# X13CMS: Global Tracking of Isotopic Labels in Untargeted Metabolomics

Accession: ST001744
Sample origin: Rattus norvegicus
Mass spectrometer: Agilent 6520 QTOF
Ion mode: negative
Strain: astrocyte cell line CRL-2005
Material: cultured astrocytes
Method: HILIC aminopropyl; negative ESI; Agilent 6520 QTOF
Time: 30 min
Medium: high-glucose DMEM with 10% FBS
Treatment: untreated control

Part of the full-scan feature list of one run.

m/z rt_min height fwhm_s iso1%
214.035 22.03 3.1e3 9 -
846.339 22.03 2.9e3 22 -
856.318 22.03 2.6e3 24 -
418.660 22.05 7.0e3 46 -
288.767 22.05 6.4e3 49 -
840.345 22.05 3.0e3 20 -
726.423 22.05 2.3e3 20 -
608.510 22.06 6.8e3 30 -
610.506 22.06 6.2e3 30 -
478.615 22.06 6.1e3 32 -
612.504 22.06 4.1e3 36 -
666.468 22.06 3.2e3 26 -
862.311 22.06 3.0e3 22 -
472.624 22.06 2.8e3 28 -
614.512 22.06 2.4e3 12 -
474.622 22.08 6.7e3 32 -
212.019 22.08 5.4e3 78 -
860.314 22.08 3.4e3 22 -
670.464 22.08 2.6e3 13 -
668.465 22.11 3.1e3 25 -
416.663 22.12 6.6e3 47 -
167.988 22.12 2.5e3 27 -
878.288 22.12 2.4e3 35 -
550.550 22.14 7.5e3 40 -
548.554 22.14 5.0e3 43 -
606.511 22.14 4.5e3 27 -
420.657 22.14 4.3e3 45 -
614.501 22.14 2.4e3 11 -
360.702 22.16 6.7e3 58 -
682.443 22.16 3.1e3 33 -
488.598 22.16 2.6e3 51 -
319.238 22.16 2.3e3 175 -
628.478 22.17 3.9e3 46 -
554.545 22.17 3.7e3 39 -
414.666 22.17 2.8e3 45 -
226.815 22.19 1.0e4 61 -
552.548 22.19 6.8e3 37 -
684.441 22.19 3.7e3 32 -
356.708 22.19 3.7e3 56 -
876.288 22.19 3.2e3 29 -
200.014 22.19 2.7e3 74 -
872.294 22.19 2.3e3 31 -
874.290 22.20 3.1e3 34 -
190.037 22.22 5.0e3 72 -
622.486 22.22 3.8e3 49 -
686.438 22.22 2.6e3 37 -
164.037 22.23 1.1e4 74 -
358.705 22.23 7.1e3 57 -
490.595 22.23 6.7e3 54 -
494.590 22.23 5.5e3 54 -
430.640 22.23 2.8e3 52 -
362.699 22.25 3.4e3 55 -
496.587 22.25 3.0e3 53 -
223.043 22.25 2.9e3 23 -
890.264 22.25 2.7e3 45 -
492.592 22.27 7.7e3 54 -
228.812 22.27 5.6e3 58 -
224.818 22.28 7.0e3 58 -
432.637 22.28 6.5e3 52 -
538.564 22.28 2.5e3 4 -
624.483 22.30 5.9e3 53 13
566.525 22.31 6.3e3 52 12
570.520 22.33 3.5e3 49 -
638.462 22.34 3.1e3 44 -
702.412 22.34 2.7e3 48 -
155.063 22.36 7.2e3 68 -
892.260 22.36 2.8e3 45 -
291.207 22.36 2.6e3 141 -
132.946 22.38 9.4e3 57 -
700.414 22.38 3.3e3 48 -
698.419 22.38 2.8e3 48 -
298.750 22.39 1.1e4 54 -
564.529 22.41 4.6e3 51 -
784.244 22.41 2.8e3 48 -
644.453 22.42 3.5e3 46 -
906.239 22.42 2.3e3 40 -
568.522 22.44 6.0e3 52 -
434.634 22.45 6.9e3 51 -
378.673 22.45 3.3e3 46 -
642.455 22.47 5.3e3 49 -
436.631 22.47 4.5e3 52 -
908.237 22.47 2.6e3 46 -
156.990 22.48 1.1e4 53 -
371.131 22.50 2.7e3 69 -
654.439 22.50 2.6e3 29 -
376.676 22.53 6.3e3 48 -
584.496 22.53 5.1e3 44 -
580.503 22.53 4.0e3 35 -
512.561 22.55 3.2e3 47 -
716.390 22.55 2.8e3 42 -
244.786 22.56 4.4e3 45 -
70.947 22.56 2.4e3 76 -
304.741 22.58 5.6e3 52 -
586.495 22.58 3.1e3 44 -
168.856 22.59 1.2e4 59 -
506.570 22.59 6.0e3 48 -
214.045 22.59 5.2e3 27 -
142.972 22.59 5.1e3 77 -
524.541 22.61 6.0e3 38 -
202.107 22.61 5.7e3 42 -
